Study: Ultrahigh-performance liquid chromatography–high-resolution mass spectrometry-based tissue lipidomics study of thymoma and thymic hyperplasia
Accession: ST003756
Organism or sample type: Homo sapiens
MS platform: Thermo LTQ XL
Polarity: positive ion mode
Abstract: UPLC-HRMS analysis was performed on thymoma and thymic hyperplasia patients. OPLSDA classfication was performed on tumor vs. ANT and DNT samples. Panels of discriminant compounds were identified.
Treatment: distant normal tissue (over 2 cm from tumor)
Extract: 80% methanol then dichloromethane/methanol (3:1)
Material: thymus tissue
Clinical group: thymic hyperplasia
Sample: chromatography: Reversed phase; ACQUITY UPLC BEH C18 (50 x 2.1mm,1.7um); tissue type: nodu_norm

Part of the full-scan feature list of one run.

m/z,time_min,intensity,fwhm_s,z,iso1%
1128.314,15.99,6.8e3,10,-,-
972.801,15.99,5.2e3,15,1,76
389.396,15.99,4.2e3,8,-,-
937.802,15.99,4.2e3,8,-,-
908.787,15.99,2.9e3,11,-,-
847.824,15.99,2.9e3,4,-,-
778.690,16.00,2.0e4,20,1,59
444.423,16.00,6.2e3,24,-,-
868.701,16.00,5.2e3,12,-,-
868.783,16.00,5.1e3,23,-,-
869.717,16.00,4.8e3,12,-,-
384.395,16.00,3.4e3,6,-,-
894.809,16.02,3.5e4,13,1,56
200.141,16.02,9.3e3,7,-,-
429.373,16.02,5.6e3,25,-,-
910.754,16.02,4.7e3,21,-,-
158.964,16.02,2.9e3,14,-,-
123.091,16.02,2.7e3,7,-,-
922.841,16.04,1.6e4,12,1,81
804.706,16.04,1.1e4,21,1,53
830.722,16.04,8.7e3,14,1,67
997.326,16.04,6.8e3,13,-,-
899.763,16.04,6.2e3,7,1,62
884.769,16.04,5.8e3,7,1,85
186.149,16.04,3.4e3,17,-,-
948.857,16.05,1.3e4,15,1,60
384.331,16.05,9.2e3,9,-,-
384.325,16.05,6.4e3,8,-,-
486.470,16.05,5.5e3,45,-,-
862.762,16.05,3.8e3,6,-,-
856.739,16.07,1.4e4,12,1,71
771.645,16.07,1.3e4,6,1,41
911.785,16.07,6.4e3,8,-,-
265.144,16.07,3.9e3,69,-,-
163.133,16.07,2.8e3,13,-,-
740.676,16.09,3.5e4,14,1,45
384.356,16.09,2.6e4,95,1,25
429.416,16.09,1.5e4,7,-,-
882.752,16.09,1.4e4,13,1,71
429.396,16.09,1.2e4,11,-,-
787.620,16.09,7.5e3,6,-,-
837.736,16.09,7.0e3,4,-,-
139.050,16.09,4.1e3,45,-,-
229.200,16.09,3.8e3,59,-,-
923.857,16.09,3.6e3,8,-,-
797.662,16.10,1.7e4,9,1,58
272.938,16.10,5.1e3,9,-,-
102.309,16.10,4.7e3,5,-,-
100.075,16.10,3.8e3,8,-,-
158.118,16.10,3.6e3,8,-,-
294.982,16.10,3.6e3,59,-,-
998.327,16.10,3.2e3,9,-,-
133.105,16.10,2.8e3,21,-,-
823.678,16.12,2.9e4,11,1,48
839.652,16.12,2.0e4,10,1,55
813.636,16.12,1.2e4,7,1,46
925.724,16.12,8.2e3,11,1,67
950.805,16.12,7.0e3,13,-,-
941.697,16.12,6.8e3,8,1,73
109.076,16.12,4.6e3,12,-,-
966.221,16.12,4.4e3,5,-,-
241.558,16.12,3.2e3,5,-,-
338.328,16.14,1.1e4,15,-,-
209.154,16.14,4.3e3,48,-,-
776.748,16.14,3.8e3,16,-,-
117.146,16.14,3.7e3,22,-,-
198.191,16.14,3.0e3,10,-,-
742.683,16.15,3.8e3,13,-,-
794.710,16.17,1.5e4,15,1,31
300.202,16.17,3.0e3,19,-,-
865.668,16.18,3.8e4,8,1,56
870.672,16.18,8.2e3,7,-,-
841.661,16.18,3.6e3,6,-,-
384.356,16.20,2.4e4,16,1,26
821.726,16.20,8.3e3,11,-,-
922.827,16.20,6.5e3,13,-,-
764.575,16.20,5.7e3,13,-,-
572.441,16.20,4.7e3,42,-,-
211.188,16.20,3.9e3,10,-,-
384.336,16.21,3.2e4,10,1,30
198.269,16.21,1.9e4,7,-,-
847.742,16.21,1.6e4,12,-,-
1069.347,16.21,1.4e4,10,1,94
429.418,16.21,9.6e3,17,-,-
966.241,16.21,7.5e3,8,-,-
818.689,16.21,6.5e3,11,-,-
864.778,16.21,5.6e3,10,-,-
618.396,16.21,5.6e3,8,-,-
198.189,16.21,4.8e3,9,-,-
330.264,16.21,3.8e3,29,-,-
131.117,16.21,3.4e3,6,-,-
102.757,16.23,4.5e4,11,-,-
946.785,16.23,4.0e4,15,1,86
102.869,16.23,2.1e4,7,-,-
429.439,16.23,1.0e4,13,-,-
800.563,16.23,7.9e3,31,-,-
782.710,16.23,7.0e3,8,-,-
217.692,16.23,6.9e3,11,-,-
338.323,16.23,6.6e3,12,-,-
912.773,16.23,6.2e3,11,-,-
152.070,16.23,5.0e3,15,-,-
315.510,16.23,4.8e3,8,-,-
453.387,16.23,4.8e3,9,-,-
198.351,16.23,4.7e3,9,-,-
941.799,16.23,4.6e3,7,-,-
301.126,16.23,4.6e3,41,-,-
241.563,16.23,4.3e3,8,-,-
224.446,16.23,4.2e3,7,-,-
819.703,16.23,4.0e3,6,-,-
352.321,16.23,3.9e3,12,-,-
793.071,16.23,3.8e3,8,-,-
328.285,16.23,3.6e3,13,-,-
1142.285,16.23,3.0e3,28,-,-
212.149,16.23,2.8e3,6,-,-
754.691,16.25,1.6e4,18,1,64
927.822,16.25,1.3e4,8,-,-
224.196,16.25,7.9e3,10,-,-
176.107,16.25,6.2e3,18,-,-
980.863,16.25,5.4e3,12,-,-
871.681,16.25,5.3e3,7,-,-
871.828,16.25,4.9e3,9,-,-
217.943,16.25,4.3e3,8,-,-
954.848,16.25,3.7e3,11,-,-
573.445,16.25,2.8e3,9,-,-
1068.347,16.26,1.3e4,9,-,-
870.837,16.26,1.3e4,8,1,51
974.816,16.26,8.4e3,19,1,75
700.627,16.26,7.6e3,18,-,-
273.494,16.26,7.2e3,15,-,-
175.163,16.26,7.1e3,8,-,-
896.688,16.26,7.0e3,11,1,63
875.780,16.26,5.3e3,8,-,-
119.089,16.26,5.1e3,27,-,-
256.176,16.26,4.1e3,8,-,-
302.306,16.26,3.2e3,8,-,-
279.094,16.26,2.9e3,6,-,-
896.740,16.28,1.9e4,14,-,-
198.272,16.28,1.8e4,11,-,-
919.705,16.28,1.3e4,12,1,34
428.336,16.28,1.1e4,22,-,-
922.762,16.28,6.6e3,6,-,-
940.794,16.28,6.5e3,18,-,-
174.128,16.28,6.5e3,65,-,-
924.839,16.28,6.4e3,10,-,-
870.629,16.28,5.6e3,6,-,-
299.306,16.28,5.6e3,22,-,-
904.737,16.28,4.8e3,10,-,-
778.765,16.28,4.3e3,7,-,-
193.974,16.28,3.4e3,22,-,-
804.779,16.29,1.8e4,7,1,44
897.821,16.29,1.3e4,9,1,71
938.813,16.29,7.9e3,15,-,-
849.840,16.29,5.4e3,5,-,-
748.718,16.29,4.5e3,10,-,-
914.800,16.29,4.3e3,16,-,-
664.456,16.29,3.7e3,10,-,-
190.106,16.29,3.2e3,8,-,-
312.017,16.29,3.1e3,11,-,-
488.393,16.29,2.7e3,9,-,-
100.112,16.31,5.9e3,14,-,-
384.310,16.31,5.7e3,21,-,-
355.368,16.31,3.5e3,10,-,-
903.729,16.32,1.6e4,12,-,-
768.686,16.32,6.7e3,13,-,-
384.387,16.32,3.9e3,6,-,-
896.817,16.34,9.7e3,12,-,-
242.176,16.34,5.3e3,9,-,-
790.673,16.34,4.4e3,4,-,-
178.037,16.34,3.4e3,13,-,-
832.739,16.36,4.5e4,15,1,50
912.802,16.36,1.8e4,7,1,50
244.191,16.36,6.7e3,5,-,-
166.086,16.36,5.9e3,19,-,-
331.340,16.36,4.3e3,70,-,-
953.753,16.36,4.1e3,4,-,-
102.534,16.37,2.8e4,6,-,-
976.832,16.37,1.4e4,19,1,87
887.789,16.37,1.2e4,10,-,-
943.713,16.37,1.2e4,10,1,70
102.645,16.37,8.5e3,5,-,-
429.374,16.37,5.2e3,23,-,-
939.818,16.37,4.1e3,7,-,-
100.075,16.37,3.8e3,11,-,-
927.740,16.39,1.2e4,9,1,76
144.102,16.39,6.6e3,36,-,-
874.760,16.39,6.2e3,6,-,-
117.102,16.39,3.4e3,10,-,-
200.140,16.40,9.9e3,8,-,-
139.123,16.40,4.1e3,12,-,-
825.694,16.42,4.0e4,8,1,48
799.679,16.42,1.7e4,5,1,42
429.422,16.42,1.1e4,6,-,-
770.714,16.42,9.0e3,16,-,-
429.429,16.42,8.9e3,17,-,-
815.653,16.42,8.5e3,10,-,-
841.669,16.43,2.8e4,7,1,60
820.771,16.43,1.9e4,9,-,-
1144.365,16.43,1.1e4,9,1,72
1142.366,16.43,9.6e3,9,-,-
848.733,16.43,7.4e3,7,-,-
966.208,16.43,6.1e3,8,-,-
180.102,16.43,4.8e3,13,-,-
618.374,16.43,4.5e3,8,-,-
385.340,16.45,8.3e3,9,-,-
473.394,16.45,7.0e3,9,-,-
205.188,16.45,3.9e3,6,-,-
850.759,16.47,8.3e3,9,-,-
126.055,16.47,5.5e3,40,-,-
769.710,16.48,3.2e4,15,-,-
872.847,16.48,2.5e4,12,1,59
898.655,16.48,1.1e4,9,-,-
211.692,16.48,9.2e3,10,-,-
1187.049,16.48,7.9e3,7,-,-
198.193,16.48,5.4e3,9,-,-
283.354,16.48,3.5e3,12,-,-
846.731,16.50,4.5e4,8,1,54
899.835,16.50,4.5e4,8,1,49
873.733,16.50,4.4e4,4,1,48
847.795,16.50,2.8e4,9,-,-
823.745,16.50,2.3e4,11,-,-
847.722,16.50,2.0e4,9,-,-
820.783,16.50,1.8e4,8,1,63
873.836,16.50,1.8e4,10,-,-
121.120,16.50,1.5e4,11,-,-
899.850,16.50,1.4e4,7,1,42
429.416,16.50,1.3e4,17,-,-
1143.368,16.50,1.2e4,11,-,-
914.790,16.50,1.1e4,14,-,-
846.839,16.50,1.1e4,8,-,-
385.341,16.50,9.3e3,26,-,-
889.804,16.50,6.8e3,6,-,-
917.798,16.50,6.7e3,14,-,-
110.060,16.50,4.1e3,18,-,-
283.937,16.50,3.1e3,7,-,-
100.202,16.51,4.6e4,11,-,-
198.274,16.51,2.7e4,9,-,-
218.196,16.51,2.0e4,9,-,-
338.329,16.51,1.4e4,12,-,-
224.700,16.51,1.4e4,9,2,30
940.831,16.51,1.1e4,14,-,-
910.784,16.51,1.0e4,18,-,-
218.447,16.51,9.7e3,10,-,-
275.278,16.51,9.6e3,8,-,-
942.810,16.51,9.4e3,11,1,61
429.369,16.51,8.5e3,35,-,-
224.950,16.51,7.6e3,13,-,-
103.094,16.51,5.6e3,14,-,-
198.354,16.51,5.4e3,13,-,-
283.645,16.51,5.3e3,8,-,-
283.839,16.51,4.7e3,8,-,-
793.087,16.51,4.6e3,8,-,-
352.321,16.51,4.3e3,10,-,-
873.805,16.53,4.6e4,9,-,-
102.981,16.53,4.4e4,13,-,-
876.778,16.53,3.2e4,6,-,-
198.271,16.53,3.0e4,11,-,-
873.719,16.53,2.2e4,5,-,-
905.745,16.53,1.7e4,14,-,-
384.330,16.53,1.4e4,13,-,-
956.863,16.53,1.2e4,12,1,40
940.808,16.53,1.0e4,14,-,-
1044.842,16.53,9.4e3,8,-,-
137.046,16.53,8.8e3,16,-,-
1043.838,16.53,8.7e3,16,-,-
172.133,16.53,5.5e3,38,-,-
888.778,16.53,4.3e3,5,-,-
1046.793,16.53,3.9e3,7,-,-
872.858,16.54,2.6e4,11,1,59
872.683,16.54,2.4e4,9,1,50
200.145,16.54,2.2e4,7,-,-
903.809,16.54,2.2e4,14,-,-
898.882,16.54,1.9e4,7,1,63
898.696,16.54,1.5e4,7,1,69
873.683,16.54,1.4e4,9,-,-
331.340,16.54,5.0e3,10,-,-
898.662,16.56,8.5e3,7,-,-
856.746,16.56,8.0e3,13,-,-
384.381,16.56,5.7e3,7,-,-
393.291,16.56,5.3e3,20,-,-
209.154,16.56,5.1e3,19,-,-
305.304,16.56,4.8e3,12,-,-
926.780,16.57,6.9e3,6,-,-
413.382,16.57,6.7e3,15,-,-
872.624,16.57,6.2e3,7,-,-
237.113,16.57,4.1e3,8,-,-
338.334,16.59,1.0e4,18,-,-
273.494,16.59,8.7e3,17,-,-
790.672,16.59,5.0e3,9,-,-
384.935,16.59,4.2e3,6,-,-
810.743,16.60,1.5e4,12,-,-
954.856,16.60,7.3e3,7,-,-
229.200,16.60,5.1e3,5,-,-
453.388,16.60,4.5e3,9,-,-
139.123,16.60,3.2e3,7,-,-
423.306,16.62,6.2e3,26,-,-
178.159,16.62,4.4e3,9,-,-
480.416,16.62,4.2e3,8,-,-
471.415,16.62,4.0e3,10,-,-
445.399,16.62,3.8e3,6,-,-
889.804,16.63,1.8e4,7,-,-
881.760,16.63,7.6e3,12,-,-
865.724,16.63,5.3e3,6,-,-
872.818,16.65,2.9e4,4,-,-
384.337,16.65,2.7e4,7,-,-
912.800,16.65,2.2e4,6,1,43
429.395,16.65,1.2e4,25,-,-
429.419,16.65,1.1e4,14,-,-
813.694,16.65,7.2e3,7,-,-
144.102,16.65,6.0e3,7,-,-
899.881,16.65,5.5e3,5,-,-
275.212,16.65,4.4e3,13,-,-
368.425,16.65,4.4e3,7,-,-
471.452,16.65,3.7e3,7,-,-
102.757,16.66,4.4e4,7,-,-
914.815,16.66,2.6e4,12,1,70
102.869,16.66,1.9e4,6,-,-
978.846,16.66,1.8e4,7,1,59
485.467,16.66,1.7e4,10,-,-
945.730,16.66,1.1e4,6,1,75
384.325,16.66,1.0e4,40,-,-
287.074,16.66,6.7e3,11,-,-
284.295,16.66,4.6e3,9,-,-
437.345,16.66,4.4e3,10,-,-
434.323,16.66,4.2e3,10,-,-
284.331,16.66,2.7e3,6,-,-
929.755,16.68,1.7e4,6,1,58
126.055,16.68,4.9e3,7,-,-
213.005,16.68,3.1e3,6,-,-
429.427,16.71,8.1e3,6,-,-
176.107,16.71,5.0e3,9,-,-
870.704,16.73,2.1e4,16,1,32
180.102,16.73,4.4e3,15,-,-
134.986,16.73,4.2e3,7,-,-
849.809,16.74,2.2e4,14,-,-
843.684,16.74,1.1e4,15,-,-
828.713,16.74,1.1e4,15,-,-
875.874,16.76,2.0e4,12,1,50
339.335,16.76,1.0e4,12,-,-
338.325,16.76,8.9e3,14,-,-
383.335,16.76,8.3e3,18,-,-
720.553,16.76,7.6e3,5,-,-
198.356,16.76,7.4e3,14,-,-
901.777,16.77,4.3e4,4,1,43
200.142,16.77,3.1e4,12,-,-
849.801,16.77,2.9e4,11,-,-
849.733,16.77,2.0e4,5,-,-
225.203,16.77,1.7e4,9,-,-
875.630,16.77,1.6e4,8,-,-
212.196,16.77,1.4e4,9,-,-
903.747,16.77,1.0e4,7,-,-
225.454,16.77,1.0e4,8,-,-
918.836,16.77,9.6e3,15,-,-
618.387,16.77,9.5e3,10,-,-
198.194,16.77,9.2e3,10,-,-
432.238,16.77,8.0e3,33,-,-
212.446,16.77,7.6e3,9,-,-
945.828,16.77,7.1e3,13,-,-
190.862,16.77,6.7e3,11,-,-
839.744,16.77,6.1e3,7,-,-
117.146,16.77,4.8e3,10,-,-
224.957,16.77,4.6e3,14,-,-
854.729,16.79,4.5e4,15,1,33
198.275,16.79,4.0e4,13,-,-
218.700,16.79,3.2e4,9,2,21
827.710,16.79,2.2e4,15,-,-
852.780,16.79,2.0e4,8,-,-
218.950,16.79,1.8e4,7,-,-
429.437,16.79,1.7e4,14,-,-
918.811,16.79,1.4e4,10,-,-
800.558,16.79,1.4e4,15,-,-
966.227,16.79,1.1e4,23,-,-
268.077,16.79,1.1e4,6,-,-
315.505,16.79,8.9e3,12,-,-
283.548,16.79,8.0e3,10,-,-
241.559,16.79,7.1e3,28,-,-
186.149,16.79,4.6e3,13,-,-
922.733,16.80,3.6e4,15,1,37
900.856,16.80,3.1e4,12,1,44
200.141,16.80,2.8e4,15,-,-
874.892,16.80,2.5e4,7,-,-
874.677,16.80,2.1e4,11,-,-
874.694,16.80,2.1e4,8,-,-
900.739,16.80,2.0e4,11,1,77
900.878,16.80,1.9e4,13,1,52
916.806,16.80,1.5e4,5,-,-
875.944,16.80,1.1e4,10,-,-
1045.852,16.80,1.0e4,15,-,-
958.878,16.80,9.6e3,13,-,-
900.932,16.80,9.4e3,9,-,-
931.771,16.80,8.1e3,13,-,-
575.471,16.80,7.3e3,10,-,-
283.936,16.80,5.9e3,9,-,-
793.091,16.80,5.8e3,15,-,-
444.424,16.80,5.6e3,20,-,-
829.715,16.80,5.5e3,12,-,-
874.868,16.82,3.6e4,8,1,59
198.272,16.82,3.4e4,4,-,-
955.851,16.82,2.0e4,15,-,-
900.722,16.82,1.5e4,11,-,-
848.834,16.82,1.4e4,10,-,-
